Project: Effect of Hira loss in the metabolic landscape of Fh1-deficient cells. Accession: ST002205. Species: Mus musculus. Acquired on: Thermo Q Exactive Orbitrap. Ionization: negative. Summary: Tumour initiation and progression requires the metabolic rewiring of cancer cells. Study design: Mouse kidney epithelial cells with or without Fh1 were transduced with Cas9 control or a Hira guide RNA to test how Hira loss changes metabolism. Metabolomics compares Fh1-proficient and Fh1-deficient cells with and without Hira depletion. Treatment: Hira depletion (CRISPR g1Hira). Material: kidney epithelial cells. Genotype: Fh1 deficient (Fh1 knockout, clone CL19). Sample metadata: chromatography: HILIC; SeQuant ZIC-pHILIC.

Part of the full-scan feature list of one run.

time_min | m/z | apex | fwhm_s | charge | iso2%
8.86 | 592.200 | 1.5e5 | 10 | - | -
8.86 | 127.898 | 1.3e5 | 18 | - | -
8.86 | 197.056 | 1.0e5 | 9 | - | -
8.86 | 311.134 | 9.4e4 | 15 | - | -
8.88 | 123.902 | 7.8e5 | 68 | - | -
8.88 | 382.049 | 7.2e5 | 13 | - | -
8.88 | 297.973 | 3.6e5 | 17 | - | -
8.88 | 436.114 | 3.2e5 | 9 | - | -
8.88 | 72.993 | 1.9e5 | 21 | - | -
8.88 | 135.082 | 1.7e5 | 8 | - | -
8.88 | 105.936 | 1.6e5 | 22 | - | -
8.88 | 353.090 | 1.3e5 | 12 | - | -
8.88 | 190.016 | 1.0e5 | 20 | - | -
8.90 | 141.020 | 2.8e5 | 48 | - | -
8.90 | 203.057 | 1.9e5 | 48 | - | -
8.90 | 225.062 | 1.2e5 | 12 | - | -
8.90 | 93.019 | 1.0e5 | 13 | - | -
8.90 | 408.045 | 8.8e4 | 11 | - | -
8.92 | 79.956 | 3.6e5 | 6 | - | -
8.92 | 555.156 | 3.4e5 | 32 | - | -
8.92 | 106.981 | 1.5e5 | 6 | - | -
8.92 | 85.004 | 1.0e5 | 6 | - | -
8.92 | 491.125 | 8.9e4 | 12 | - | -
8.94 | 79.957 | 5.3e5 | 8 | - | -
8.94 | 124.043 | 3.8e5 | 12 | - | -
8.94 | 123.998 | 2.4e5 | 13 | - | -
8.94 | 585.126 | 2.1e5 | 11 | - | -
8.94 | 206.011 | 1.1e5 | 9 | - | -
8.94 | 76.019 | 8.9e4 | 14 | - | -
8.94 | 139.023 | 8.7e4 | 6 | - | -
8.96 | 124.001 | 5.9e5 | 15 | - | -
8.96 | 306.067 | 4.6e5 | 17 | - | -
8.96 | 492.121 | 3.6e5 | 14 | 1 | -
8.96 | 124.000 | 3.3e5 | 15 | - | -
8.96 | 554.159 | 1.8e5 | 24 | - | -
8.96 | 460.111 | 1.4e5 | 9 | - | -
8.96 | 166.023 | 1.3e5 | 43 | - | -
8.98 | 501.049 | 2.5e5 | 7 | - | -
8.98 | 112.041 | 1.5e5 | 47 | - | -
8.98 | 194.050 | 1.3e5 | 14 | - | -
8.98 | 211.134 | 1.2e5 | 51 | - | -
8.98 | 521.034 | 1.1e5 | 9 | - | -
9.00 | 85.029 | 7.4e5 | 13 | - | -
9.00 | 79.957 | 7.0e5 | 14 | - | -
9.00 | 271.005 | 6.7e5 | 14 | - | -
9.00 | 220.147 | 5.2e5 | 535 | - | -
9.00 | 624.068 | 3.3e5 | 8 | - | -
9.00 | 125.900 | 2.6e5 | 18 | - | -
9.00 | 749.082 | 1.8e5 | 9 | - | -
9.00 | 164.000 | 1.8e5 | 15 | - | -
9.00 | 433.114 | 1.7e5 | 10 | - | -
9.02 | 506.126 | 8.9e5 | 10 | 1 | -
9.02 | 499.053 | 8.8e5 | 9 | - | -
9.02 | 631.141 | 3.4e5 | 10 | 1 | -
9.02 | 286.061 | 3.2e5 | 14 | - | -
9.02 | 239.060 | 1.5e5 | 54 | - | -
9.02 | 111.947 | 1.4e5 | 7 | - | -
9.02 | 151.040 | 1.4e5 | 50 | - | -
9.04 | 125.005 | 8.8e5 | 10 | - | -
9.04 | 305.075 | 8.8e5 | 18 | - | -
9.04 | 756.155 | 2.1e5 | 9 | - | -
9.04 | 78.959 | 1.4e5 | 6 | - | -
9.05 | 436.160 | 6.6e5 | 31 | - | -
9.05 | 123.972 | 4.7e5 | 7 | - | -
9.05 | 215.093 | 3.2e5 | 38 | - | -
9.05 | 185.155 | 2.0e5 | 117 | - | -
9.05 | 505.107 | 1.6e5 | 5 | - | -
9.05 | 268.105 | 1.2e5 | 8 | - | -
9.05 | 250.021 | 1.1e5 | 6 | - | -
9.05 | 168.059 | 9.7e4 | 39 | - | -
9.07 | 123.902 | 7.0e5 | 10 | - | -
9.07 | 316.117 | 4.9e5 | 15 | - | -
9.07 | 124.044 | 3.8e5 | 11 | - | -
9.07 | 112.052 | 2.0e5 | 39 | - | -
9.07 | 124.023 | 1.7e5 | 7 | - | -
9.07 | 176.844 | 1.6e5 | 22 | - | -
9.07 | 184.109 | 1.2e5 | 13 | - | -
9.09 | 89.044 | 4.6e5 | 13 | - | -
9.09 | 328.117 | 3.9e5 | 15 | - | -
9.09 | 236.174 | 3.6e5 | 538 | - | -
9.09 | 346.128 | 1.8e5 | 9 | - | -
9.09 | 299.118 | 1.6e5 | 10 | - | -
9.09 | 178.840 | 1.0e5 | 22 | - | -
9.11 | 78.957 | 2.0e5 | 6 | - | -
9.11 | 763.229 | 1.4e5 | 8 | - | -
9.11 | 171.020 | 1.1e5 | 14 | - | -
9.11 | 188.057 | 1.0e5 | 5 | - | -
9.11 | 144.031 | 1.0e5 | 16 | - | -
9.11 | 171.078 | 1.0e5 | 9 | - | -
9.11 | 283.083 | 1.0e5 | 11 | - | -
9.13 | 341.151 | 2.6e5 | 8 | - | -
9.13 | 189.077 | 2.6e5 | 39 | - | -
9.13 | 205.160 | 1.1e5 | 10 | - | -
9.13 | 90.045 | 9.0e4 | 8 | - | -
9.15 | 638.215 | 3.3e5 | 9 | 1 | -
9.15 | 167.012 | 1.9e5 | 9 | - | -
9.15 | 171.001 | 1.8e5 | 15 | - | -
9.15 | 225.077 | 1.7e5 | 40 | - | -
9.15 | 306.087 | 1.7e5 | 13 | - | -
9.15 | 644.269 | 1.5e5 | 10 | - | -
9.15 | 437.163 | 1.2e5 | 15 | - | -
9.15 | 281.096 | 1.1e5 | 15 | - | -
9.15 | 167.054 | 9.3e4 | 8 | - | -
9.15 | 342.084 | 7.9e4 | 8 | - | -
9.17 | 230.020 | 9.4e5 | 14 | - | -
9.17 | 282.092 | 4.9e5 | 14 | - | -
9.17 | 300.086 | 4.7e5 | 14 | - | -
9.17 | 213.017 | 4.3e5 | 15 | - | -
9.17 | 79.525 | 4.1e5 | 14 | - | -
9.17 | 241.072 | 3.7e5 | 38 | - | -
9.17 | 181.027 | 3.2e5 | 12 | - | -
9.17 | 245.115 | 3.1e5 | 13 | - | -
9.17 | 125.001 | 3.1e5 | 14 | - | -
9.17 | 78.958 | 3.0e5 | 15 | - | -
9.17 | 349.163 | 2.7e5 | 14 | - | -
9.17 | 258.039 | 2.5e5 | 15 | - | -
9.17 | 381.204 | 2.0e5 | 38 | - | -
9.17 | 424.162 | 1.9e5 | 13 | - | -
9.17 | 231.088 | 1.8e5 | 39 | - | -
9.17 | 303.097 | 1.8e5 | 14 | - | -
9.17 | 181.062 | 1.4e5 | 40 | - | -
9.17 | 283.107 | 1.1e5 | 9 | - | -
9.17 | 693.263 | 1.1e5 | 6 | - | -
9.17 | 99.022 | 1.0e5 | 3 | - | -
9.17 | 288.050 | 9.6e4 | 5 | - | -
9.17 | 345.144 | 9.4e4 | 9 | - | -
9.17 | 506.219 | 9.1e4 | 8 | - | -
9.19 | 575.200 | 6.1e5 | 10 | 1 | -
9.19 | 152.996 | 4.3e5 | 16 | - | -
9.19 | 202.084 | 4.0e5 | 12 | - | -
9.19 | 292.073 | 3.6e5 | 16 | - | -
9.19 | 227.093 | 3.5e5 | 44 | - | -
9.19 | 279.078 | 2.6e5 | 10 | - | -
9.19 | 158.127 | 2.4e5 | 58 | - | -
9.19 | 188.093 | 1.3e5 | 13 | - | -
9.19 | 174.077 | 1.3e5 | 17 | - | -
9.21 | 96.970 | 7.6e5 | 18 | - | -
9.21 | 78.959 | 4.9e5 | 10 | - | -
9.21 | 156.991 | 1.3e5 | 16 | - | -
9.21 | 294.070 | 1.3e5 | 15 | - | -
9.21 | 318.121 | 1.2e5 | 7 | - | -
9.21 | 219.004 | 9.7e4 | 9 | - | -
9.21 | 210.077 | 9.1e4 | 36 | - | -
9.21 | 221.150 | 8.6e4 | 46 | - | -
9.21 | 138.056 | 8.2e4 | 34 | - | -
9.23 | 513.200 | 1.0e6 | 10 | 1 | -
9.23 | 423.158 | 8.7e5 | 14 | - | -
9.23 | 162.077 | 3.1e5 | 10 | - | -
9.23 | 442.126 | 2.4e5 | 10 | - | -
9.23 | 832.303 | 2.3e5 | 12 | 1 | -
9.23 | 557.189 | 1.3e5 | 8 | - | -
9.23 | 122.033 | 1.1e5 | 22 | - | -
9.23 | 354.073 | 8.9e4 | 15 | - | -
9.23 | 207.004 | 8.1e4 | 8 | - | -
9.25 | 334.126 | 9.8e5 | 12 | 1 | -
9.25 | 192.989 | 3.6e5 | 15 | - | -
9.25 | 360.070 | 3.3e5 | 16 | - | -
9.25 | 226.109 | 1.6e5 | 37 | - | -
9.25 | 340.079 | 1.5e5 | 10 | - | -
9.25 | 185.065 | 1.4e5 | 39 | - | -
9.25 | 148.034 | 1.1e5 | 31 | - | -
9.25 | 176.057 | 1.1e5 | 24 | - | -
9.25 | 126.056 | 9.1e4 | 50 | - | -
9.25 | 270.099 | 9.0e4 | 29 | - | -
9.25 | 198.078 | 8.3e4 | 36 | - | -
9.25 | 189.132 | 8.1e4 | 38 | - | -
9.27 | 239.141 | 9.5e5 | 160 | 1 | -
9.27 | 411.166 | 3.3e5 | 14 | 1 | -
9.27 | 155.060 | 3.0e5 | 20 | - | -
9.27 | 359.074 | 9.5e4 | 13 | - | -
9.27 | 155.083 | 8.3e4 | 30 | - | -
9.29 | 171.016 | 1.5e5 | 9 | - | -
9.29 | 166.061 | 1.1e5 | 12 | - | -
9.29 | 428.216 | 1.1e5 | 14 | - | -
9.29 | 139.023 | 9.6e4 | 28 | - | -
9.29 | 228.065 | 8.2e4 | 10 | - | -
9.29 | 133.014 | 8.0e4 | 30 | - | -
9.29 | 168.067 | 7.9e4 | 27 | - | -
9.29 | 152.072 | 7.8e4 | 29 | - | -
9.30 | 309.132 | 3.9e5 | 17 | - | -
9.30 | 125.900 | 3.0e5 | 8 | - | -
9.30 | 137.036 | 2.4e5 | 69 | - | -
9.30 | 238.128 | 1.4e5 | 39 | - | -
9.30 | 170.102 | 1.3e5 | 16 | - | -
9.30 | 336.142 | 1.1e5 | 15 | - | -
9.30 | 294.180 | 1.1e5 | 40 | - | -
9.30 | 262.145 | 8.5e4 | 30 | - | -
9.32 | 266.741 | 1.8e5 | 24 | - | -
9.32 | 224.093 | 1.4e5 | 39 | - | -
9.32 | 131.046 | 1.3e5 | 15 | - | -
9.32 | 217.072 | 1.2e5 | 38 | - | -
9.32 | 348.088 | 1.1e5 | 14 | - | -
9.32 | 167.054 | 1.0e5 | 9 | - | -
9.34 | 288.077 | 8.4e5 | 13 | 1 | -
9.34 | 365.116 | 3.6e5 | 8 | - | -
9.34 | 110.072 | 2.6e5 | 30 | - | -
9.34 | 154.056 | 1.7e5 | 9 | - | -
9.34 | 622.219 | 9.1e4 | 6 | - | -
9.36 | 234.158 | 1.4e5 | 42 | - | -
9.36 | 169.850 | 1.1e5 | 29 | - | -
9.36 | 141.056 | 9.3e4 | 31 | - | -
9.38 | 297.973 | 3.0e5 | 15 | - | -
9.38 | 420.119 | 2.6e5 | 13 | - | -
9.38 | 125.900 | 2.1e5 | 5 | - | -
9.38 | 285.064 | 1.9e5 | 16 | - | -
9.40 | 172.993 | 1.4e5 | 23 | - | -
9.42 | 140.011 | 8.2e4 | 23 | - | -
9.44 | 239.015 | 3.7e5 | 10 | - | -
9.44 | 450.103 | 1.9e5 | 8 | - | -
9.44 | 154.069 | 1.8e5 | 23 | - | -
9.44 | 167.054 | 1.0e5 | 12 | - | -
9.44 | 321.097 | 9.2e4 | 10 | - | -
9.44 | 185.094 | 9.0e4 | 29 | - | -
9.46 | 288.121 | 9.1e5 | 10 | 1 | -
9.46 | 359.956 | 5.4e5 | 12 | 1 | 15
9.46 | 282.977 | 4.1e5 | 12 | 1 | -
9.46 | 290.092 | 4.0e5 | 13 | - | -
9.46 | 283.975 | 3.9e5 | 12 | - | -
9.46 | 444.200 | 1.4e5 | 26 | - | -
9.46 | 114.056 | 1.1e5 | 43 | - | -
9.46 | 466.169 | 1.0e5 | 19 | - | -
9.46 | 155.002 | 9.9e4 | 21 | - | -
9.46 | 374.095 | 9.5e4 | 14 | - | -
9.46 | 256.087 | 9.2e4 | 27 | - | -
9.46 | 400.130 | 9.1e4 | 27 | - | -
9.46 | 341.945 | 8.2e4 | 8 | - | -
9.46 | 170.046 | 8.1e4 | 34 | - | -
9.48 | 530.190 | 1.4e5 | 12 | - | -
9.48 | 172.000 | 1.2e5 | 26 | - | -
9.48 | 154.052 | 7.9e4 | 29 | - | -
9.50 | 96.970 | 8.8e5 | 56 | - | -
9.50 | 100.986 | 2.3e5 | 35 | - | -
9.50 | 134.895 | 1.5e5 | 7 | - | -
9.50 | 217.049 | 1.5e5 | 9 | - | -
9.50 | 260.981 | 9.8e4 | 16 | - | -
9.50 | 246.058 | 9.1e4 | 21 | - | -
9.50 | 258.983 | 9.0e4 | 17 | - | -
9.50 | 110.000 | 8.5e4 | 26 | - | -
9.50 | 166.045 | 8.4e4 | 30 | - | -
9.52 | 297.057 | 1.3e5 | 14 | - | -
9.52 | 137.987 | 9.7e4 | 29 | - | -
9.52 | 142.917 | 8.7e4 | 21 | - | -
9.52 | 375.951 | 8.2e4 | 17 | - | -
9.54 | 208.935 | 4.2e5 | 9 | - | -
9.54 | 154.948 | 3.1e5 | 12 | - | -
9.54 | 154.037 | 3.1e5 | 35 | - | -
9.54 | 194.906 | 2.8e5 | 17 | - | -
9.54 | 232.925 | 2.6e5 | 15 | - | -
9.54 | 365.151 | 2.1e5 | 20 | - | -
9.54 | 116.929 | 1.8e5 | 22 | - | -
9.54 | 113.061 | 1.7e5 | 42 | - | -
9.54 | 173.958 | 1.6e5 | 14 | - | -
9.54 | 174.955 | 1.4e5 | 10 | - | -
9.54 | 210.932 | 1.4e5 | 10 | - | -
9.54 | 343.064 | 1.3e5 | 10 | - | -
9.54 | 245.104 | 9.6e4 | 34 | - | -
9.54 | 176.044 | 9.1e4 | 21 | - | -
9.54 | 312.973 | 8.6e4 | 12 | - | -
9.54 | 250.037 | 8.3e4 | 17 | - | -
9.56 | 231.099 | 1.0e6 | 14 | - | -
9.56 | 328.028 | 9.0e5 | 16 | 1 | 7
9.56 | 292.017 | 4.4e5 | 10 | - | -
9.56 | 235.954 | 2.8e5 | 12 | - | -
9.56 | 164.036 | 2.4e5 | 46 | - | -
9.56 | 80.917 | 2.3e5 | 23 | - | -
9.56 | 125.900 | 2.3e5 | 13 | - | -
9.56 | 254.883 | 2.1e5 | 10 | - | -
9.56 | 78.919 | 2.1e5 | 24 | - | -
9.56 | 252.885 | 1.8e5 | 13 | - | -
9.56 | 377.143 | 1.7e5 | 21 | - | -
9.56 | 206.047 | 1.4e5 | 13 | - | -
9.56 | 406.005 | 1.3e5 | 9 | - | -
9.56 | 302.001 | 1.1e5 | 10 | - | -
9.56 | 313.932 | 9.2e4 | 10 | - | -
9.56 | 219.165 | 8.6e4 | 7 | - | -
9.56 | 140.920 | 8.1e4 | 14 | - | -
9.56 | 411.090 | 8.0e4 | 12 | - | -
9.56 | 187.098 | 7.8e4 | 22 | - | -
9.58 | 268.740 | 1.7e5 | 24 | - | -
9.58 | 180.813 | 8.1e4 | 26 | - | -
9.60 | 178.816 | 1.7e5 | 23 | - | -
9.60 | 276.064 | 9.5e4 | 7 | - | -
9.61 | 397.005 | 3.3e5 | 8 | - | -
9.61 | 321.024 | 2.9e5 | 7 | - | -
9.61 | 322.114 | 2.1e5 | 9 | - | -
9.61 | 334.106 | 1.7e5 | 6 | - | -
9.61 | 232.102 | 1.3e5 | 14 | - | -
9.61 | 176.817 | 1.1e5 | 24 | - | -
9.63 | 325.126 | 4.0e5 | 8 | - | -
9.63 | 320.027 | 4.0e5 | 8 | - | -
9.63 | 327.142 | 3.5e5 | 25 | 1 | -
9.63 | 331.073 | 2.0e5 | 16 | - | -
9.63 | 198.955 | 1.7e5 | 24 | - | -
9.63 | 249.171 | 1.3e5 | 13 | - | -
9.63 | 378.995 | 1.0e5 | 6 | - | -
9.63 | 223.134 | 9.6e4 | 32 | - | -
9.63 | 155.072 | 8.3e4 | 29 | - | -
9.63 | 229.083 | 8.2e4 | 28 | - | -
9.63 | 363.024 | 8.0e4 | 10 | - | -
9.65 | 84.009 | 8.5e5 | 182 | - | -
9.65 | 300.132 | 3.6e5 | 8 | - | -
9.65 | 239.078 | 1.7e5 | 8 | - | -
9.65 | 171.078 | 8.8e4 | 30 | - | -
9.67 | 385.147 | 5.2e5 | 10 | 1 | -
9.67 | 125.901 | 3.5e5 | 6 | - | -
9.67 | 99.056 | 1.4e5 | 38 | - | -
9.67 | 79.956 | 1.2e5 | 7 | - | -
9.67 | 229.045 | 1.2e5 | 15 | - | -
9.67 | 311.169 | 9.9e4 | 21 | - | -
9.69 | 481.165 | 4.4e5 | 16 | - | -
9.69 | 735.290 | 1.5e5 | 13 | - | -
9.69 | 692.253 | 1.4e5 | 21 | - | -
9.69 | 345.024 | 9.4e4 | 16 | - | -
9.71 | 145.054 | 8.7e5 | 11 | - | -
9.71 | 265.021 | 1.3e5 | 9 | - | -
9.73 | 107.025 | 6.6e5 | 14 | - | -
9.73 | 219.171 | 2.3e5 | 9 | - | -
9.73 | 329.088 | 2.1e5 | 15 | - | -
9.73 | 607.229 | 1.8e5 | 9 | - | -
9.73 | 128.049 | 1.5e5 | 11 | - | -
9.75 | 109.041 | 7.5e5 | 15 | - | -
9.75 | 101.072 | 3.7e5 | 11 | - | -
9.77 | 98.025 | 5.1e5 | 20 | - | -
9.77 | 567.239 | 2.8e5 | 23 | 1 | -
9.77 | 243.039 | 2.5e5 | 14 | - | -
9.77 | 97.041 | 2.1e5 | 15 | - | -
9.79 | 524.202 | 5.6e5 | 20 | 1 | -
9.79 | 84.045 | 1.4e5 | 7 | - | -
9.79 | 127.056 | 1.3e5 | 8 | - | -
9.79 | 347.104 | 1.2e5 | 32 | - | -
9.81 | 125.901 | 4.2e5 | 15 | - | -
9.81 | 145.073 | 3.8e5 | 14 | - | -
9.81 | 145.109 | 3.6e5 | 13 | - | -
9.81 | 194.046 | 2.1e5 | 10 | - | -
9.81 | 82.030 | 1.8e5 | 15 | - | -
9.81 | 127.898 | 1.7e5 | 28 | - | -
9.81 | 144.925 | 1.3e5 | 15 | - | -
9.81 | 145.087 | 1.3e5 | 8 | - | -
9.81 | 72.993 | 1.3e5 | 13 | - | -
9.83 | 123.902 | 1.1e6 | 163 | - | -
9.83 | 145.017 | 4.5e5 | 8 | - | -
9.83 | 221.183 | 2.5e5 | 21 | - | -
9.83 | 249.150 | 1.4e5 | 31 | - | -
9.83 | 145.084 | 1.3e5 | 13 | - | -
9.84 | 341.110 | 1.6e5 | 13 | - | -
9.86 | 188.068 | 4.7e5 | 10 | - | -
9.86 | 487.180 | 2.8e5 | 10 | - | -
9.86 | 277.116 | 2.3e5 | 9 | - | -
9.86 | 99.022 | 1.1e5 | 25 | - | -
9.86 | 100.004 | 7.9e4 | 6 | - | -
9.88 | 113.036 | 9.2e5 | 12 | - | -
9.88 | 231.099 | 7.0e5 | 12 | 1 | -
9.88 | 111.020 | 2.4e5 | 16 | - | -
9.88 | 115.921 | 1.8e5 | 18 | - | -
9.88 | 178.843 | 8.4e4 | 24 | - | -
9.88 | 318.077 | 8.0e4 | 7 | - | -
9.90 | 168.043 | 5.4e5 | 24 | - | -
9.90 | 114.020 | 3.7e5 | 12 | - | -
9.90 | 215.010 | 1.7e5 | 40 | - | -
9.90 | 111.045 | 9.0e4 | 19 | - | -
9.92 | 96.009 | 1.8e5 | 49 | - | -
9.92 | 95.025 | 1.5e5 | 20 | - | -
9.92 | 193.036 | 1.4e5 | 17 | - | -
9.92 | 167.054 | 1.2e5 | 57 | - | -
9.94 | 299.098 | 2.7e5 | 10 | - | -
9.94 | 342.135 | 1.8e5 | 27 | - | -
9.94 | 176.057 | 1.1e5 | 24 | - | -
9.96 | 397.005 | 3.8e5 | 17 | 1 | -
9.96 | 308.058 | 1.2e5 | 17 | - | -
9.96 | 378.995 | 1.1e5 | 19 | - | -
9.96 | 365.151 | 8.0e4 | 20 | - | -
9.98 | 305.012 | 5.2e5 | 14 | - | -
9.98 | 79.957 | 9.1e4 | 8 | - | -
10.02 | 268.740 | 1.6e5 | 14 | - | -
10.02 | 149.097 | 1.2e5 | 37 | - | -
10.02 | 166.047 | 9.0e4 | 10 | - | -
10.04 | 194.906 | 5.6e5 | 25 | - | -
10.04 | 403.556 | 3.3e5 | 10 | 2 | -
10.04 | 266.741 | 1.5e5 | 22 | - | -
10.04 | 272.884 | 9.5e4 | 17 | - | -
10.06 | 328.028 | 3.7e5 | 20 | - | -
10.06 | 235.954 | 3.4e5 | 21 | - | -
10.06 | 292.017 | 3.0e5 | 8 | - | -
10.06 | 252.885 | 2.5e5 | 23 | - | -
10.06 | 808.120 | 2.1e5 | 12 | - | -
10.06 | 206.047 | 1.7e5 | 14 | - | -
10.06 | 334.106 | 1.4e5 | 14 | - | -
10.08 | 173.958 | 2.6e5 | 12 | - | -
10.08 | 254.883 | 2.4e5 | 22 | - | -
10.08 | 174.955 | 1.7e5 | 10 | - | -
10.08 | 377.143 | 1.4e5 | 21 | - | -
10.08 | 142.917 | 1.1e5 | 19 | - | -
10.08 | 250.037 | 1.0e5 | 13 | - | -
10.08 | 301.130 | 8.2e4 | 17 | - | -
10.10 | 208.935 | 6.1e5 | 16 | - | -
10.10 | 154.948 | 4.5e5 | 12 | - | -
10.10 | 78.919 | 3.2e5 | 28 | - | -
10.10 | 210.932 | 2.7e5 | 16 | - | -
10.10 | 189.077 | 2.2e5 | 36 | - | -
10.10 | 113.061 | 2.0e5 | 39 | - | -
